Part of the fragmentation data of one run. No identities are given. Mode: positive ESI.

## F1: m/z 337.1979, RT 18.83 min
strong (>30%): 189.048 205.081 267.055
medium (5-30%): 143.055 206.091 221.104 231.054 249.073 266.149 268.069 278.977 291.848 293.845
weak (<5%): 115.131 144.051 189.988 190.178 198.010 203.073 222.081 231.770 238.919 250.039 275.833 283.897 292.774 294.139 310.778 316.050 319.212 321.391 321.836

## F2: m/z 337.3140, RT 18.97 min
strong (>30%): 143.047 189.079 205.091 267.031 293.805
medium (5-30%): 190.092 203.032 206.076 221.109 231.062 249.050 250.048 250.782 266.058 268.040 275.905 278.909 291.857 318.736
weak (<5%): 115.120 144.007 180.053 187.995 191.241 232.094 248.026 252.845 292.840 294.175 294.877 296.119 310.683 319.186 320.080 321.328

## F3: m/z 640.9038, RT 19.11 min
strong (>30%): 196.130 214.008 527.254
medium (5-30%): 197.159 427.225 445.185 536.022 550.897 565.089 566.438 568.706 595.470 611.215 612.266 612.682 613.237 632.116 638.902
weak (<5%): 215.066 269.147 314.116 400.178 430.115 440.678 445.675 567.704 569.553 571.053 572.134 573.710 585.960 593.022 597.437 604.147 619.367 623.868

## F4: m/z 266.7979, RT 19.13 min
strong (>30%): 143.063 189.026 205.088 249.122
medium (5-30%): 114.998 151.022 161.990 190.012 206.055 219.967 221.058 246.776 247.770 248.288 250.046 254.267 257.928
weak (<5%): 109.148 137.022 156.022 181.115 193.021 203.118 204.084 210.177 218.959 220.148 222.209 231.114 232.021

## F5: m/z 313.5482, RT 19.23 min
strong (>30%): 109.120 239.228
medium (5-30%): 110.138 137.140 138.991 143.084 172.960 173.191 182.897 201.143 203.056 221.178 238.748 238.907 247.771 252.958 257.211 265.990 277.292 285.240 295.302 296.272 297.928
weak (<5%): 203.213 219.145 258.208 268.146 273.772 311.705

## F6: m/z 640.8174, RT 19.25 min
strong (>30%): 196.115 214.106 427.238
medium (5-30%): 186.058 197.072 198.178 215.179 314.147 398.216 400.053 426.804 428.030 444.087 444.960 527.098 527.336 576.467 593.698 595.512 611.940 612.146 618.866
weak (<5%): 185.876 486.020 496.741 509.679 526.553 528.272 577.772 578.460 579.209 591.740 625.271 635.534 638.091

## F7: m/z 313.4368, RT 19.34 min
strong (>30%): 109.129 238.893 257.161
medium (5-30%): 121.115 149.081 151.178 163.209 173.002 179.196 186.942 202.866 221.190 237.959 239.247 252.963 259.053 267.053 287.118 287.309 293.929 294.188 295.202 297.365 308.803
weak (<5%): 135.120 281.958 286.927 295.767

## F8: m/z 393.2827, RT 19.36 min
strong (>30%): 268.153
medium (5-30%): 173.053 196.132 197.084 199.114 203.022 211.112 237.084 240.085 250.153 251.090 267.130 269.260 277.248 277.741 279.932 299.026 305.055 306.264 309.154 335.222 343.803 348.959 352.076 354.115 375.317 376.151 377.189 377.807 379.303
weak (<5%): 189.241 203.249 239.089 246.053 322.210 324.803

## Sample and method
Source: Fungi
Acquired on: amaZon X
Preparation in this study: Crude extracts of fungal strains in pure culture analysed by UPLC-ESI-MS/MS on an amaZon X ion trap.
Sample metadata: setting: root endosphere isolate; material: crude extract of pure fungal culture; method: UPLC-ESI-MS/MS, amaZon X
Title: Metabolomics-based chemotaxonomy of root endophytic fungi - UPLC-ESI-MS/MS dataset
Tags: Endophytes, Fungi
